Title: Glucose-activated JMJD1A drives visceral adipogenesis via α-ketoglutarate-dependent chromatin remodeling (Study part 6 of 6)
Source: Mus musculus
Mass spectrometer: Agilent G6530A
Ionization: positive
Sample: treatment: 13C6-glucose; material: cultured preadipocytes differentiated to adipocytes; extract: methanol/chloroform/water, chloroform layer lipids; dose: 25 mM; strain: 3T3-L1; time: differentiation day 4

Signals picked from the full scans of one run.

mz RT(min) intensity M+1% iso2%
1512.100 11.16 2.3e2 - -
610.535 11.17 5.2e2 37 -
237.179 11.17 3.0e2 - -
1514.129 11.17 2.9e2 - -
682.542 11.17 2.2e2 - -
797.634 11.18 5.8e2 49 -
207.161 11.18 3.1e2 - -
627.526 11.18 2.8e2 - -
155.071 11.18 2.3e2 - -
609.518 11.19 4.8e2 - -
1512.087 11.19 2.6e2 100 -
676.523 11.20 5.6e2 - -
1536.090 11.20 5.3e2 96 46
597.498 11.20 4.7e2 - -
312.325 11.21 8.0e2 - -
436.344 11.21 4.0e2 - -
540.529 11.21 2.6e2 - -
114.112 11.21 2.6e2 - -
406.216 11.21 2.6e2 - -
735.582 11.21 2.5e2 - -
545.493 11.21 2.2e2 - -
427.377 11.22 7.7e2 - -
365.359 11.22 4.7e2 - -
111.088 11.22 3.3e2 - -
790.539 11.22 2.6e2 46 -
185.115 11.23 2.9e2 - -
367.374 11.23 2.4e2 - -
544.490 11.25 5.3e2 - -
265.166 11.25 2.3e2 - -
401.292 11.27 3.3e2 - -
283.259 11.27 2.9e2 - -
111.118 11.27 2.6e2 - -
404.234 11.27 2.6e2 - -
144.103 11.27 2.3e2 - -
163.135 11.27 2.3e2 - -
109.076 11.27 2.2e2 - -
365.363 11.28 3.6e2 - -
396.357 11.28 2.1e2 - -
125.069 11.29 3.4e2 - -
225.136 11.29 3.3e2 - -
